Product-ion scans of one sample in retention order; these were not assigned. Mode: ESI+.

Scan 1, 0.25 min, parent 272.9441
90.9766 100
135.9773 11
204.9570 8
214.0062 85
215.0100 6

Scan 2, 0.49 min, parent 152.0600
70.9420 12
88.9523 2
90.0957 2
92.9003 3
92.9175 2
101.9716 2
110.0350 21
111.9683 20
127.1064 2
128.9858 2
129.9788 8
134.0600 12
135.0303 2
152.0568 100

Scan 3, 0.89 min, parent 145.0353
84.9597 12
97.0076 8
118.0650 15
121.9664 7
122.0192 100

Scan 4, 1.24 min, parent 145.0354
84.9598 12
97.0075 7
104.0087 4
121.9663 10
122.0192 100

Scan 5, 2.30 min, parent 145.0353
84.9597 8
97.0077 9
121.9660 15
122.0191 100

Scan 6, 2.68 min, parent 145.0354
84.9599 8
97.0077 9
117.0700 5
121.9661 17
122.0192 100

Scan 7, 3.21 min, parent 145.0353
62.9294 5
84.9596 5
97.0076 11
121.9660 22
122.0191 100

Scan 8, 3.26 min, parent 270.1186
75.9832 3
86.9929 5
104.8827 4
114.0733 4
184.0092 16
200.0403 48
270.1182 100

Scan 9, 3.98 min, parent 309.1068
159.0392 26
166.0879 2
228.0482 2
229.1031 2
235.0498 3
309.1069 100

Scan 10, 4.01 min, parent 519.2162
62.9819 4
87.9770 59
152.9646 16
271.1024 75
293.0844 100
311.0947 94
312.0968 5

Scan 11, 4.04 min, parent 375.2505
64.9779 4
154.8074 4
284.3284 5
352.0880 5
375.2517 100

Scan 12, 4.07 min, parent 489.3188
53.9540 6
80.9481 14
123.1414 6
270.9117 8
281.2548 7
413.7104 7
489.3181 100

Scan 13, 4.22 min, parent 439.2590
59.0497 15
131.0708 5
214.1122 15
232.1219 93
250.1326 36
257.1168 4
275.1273 36
353.2465 17
371.2583 100
372.2615 9
389.2715 18

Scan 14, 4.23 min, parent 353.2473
81.0703 6
93.0700 8
95.0855 7
119.0853 7
133.1015 8
145.1015 10
157.1013 19
159.1168 11
171.1169 8
185.1313 6
232.1225 9
317.2270 6
335.2369 8
353.2499 100

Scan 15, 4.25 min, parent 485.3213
275.1264 11
285.1121 11
287.9149 6
368.6605 8
371.2574 20
485.3285 100

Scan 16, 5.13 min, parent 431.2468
95.0854 5
208.8270 3
413.2307 35
431.2404 100

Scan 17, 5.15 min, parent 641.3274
212.0660 34
224.0657 100
225.0691 8
315.1666 17
337.1496 56
338.1529 6
349.1503 10

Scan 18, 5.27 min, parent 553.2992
148.0724 23
202.0836 100
327.1673 16

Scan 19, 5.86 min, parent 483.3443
50.9723 2
52.9531 2
78.9789 3
111.1289 3
136.0342 3
155.8174 2
184.0732 13
282.9203 3
483.3450 100

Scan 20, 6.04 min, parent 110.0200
67.0546 5
72.9374 5
77.9989 11
87.0041 100
96.0094 11

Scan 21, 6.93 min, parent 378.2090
123.0439 34
335.1659 34
336.1713 5
337.1820 100
353.1789 5
355.1929 40
361.2749 19

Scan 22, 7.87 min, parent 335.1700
197.1165 5
198.9689 5
230.2515 6
243.0666 6
252.9181 5
255.0680 6
303.2280 6
309.3329 6
331.1360 6
333.1517 27
335.1664 100

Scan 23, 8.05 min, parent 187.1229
83.0858 7
88.0215 40
122.9643 28
145.9807 5
187.1229 100

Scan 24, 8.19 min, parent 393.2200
307.1349 12
309.1499 20
311.1662 18
327.1602 6
329.1771 100
330.1820 6
347.1891 27

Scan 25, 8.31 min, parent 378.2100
52.9084 5
65.9209 5
162.1203 6
333.1536 9
335.1673 37
337.1819 100
355.1924 52

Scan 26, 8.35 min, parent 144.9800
62.9294 21
103.9555 14
121.9660 100

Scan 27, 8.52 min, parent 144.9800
62.9294 19
103.9555 14
121.9660 100

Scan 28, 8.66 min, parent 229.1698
228.1752 6
228.2324 20
229.1460 7
229.1696 100

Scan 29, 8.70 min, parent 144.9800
62.9295 21
103.9556 14
121.9662 100
144.9821 4

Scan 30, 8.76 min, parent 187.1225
67.0210 2
83.0855 3
86.0089 2
88.0216 16
95.1293 2
122.9646 7
187.1228 100

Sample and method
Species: Rattus
Mass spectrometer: Q Exactive
Preparation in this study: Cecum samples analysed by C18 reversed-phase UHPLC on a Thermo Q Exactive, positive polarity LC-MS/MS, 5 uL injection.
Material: cecum
Method: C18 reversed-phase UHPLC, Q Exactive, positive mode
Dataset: SEED - Rat Cecum
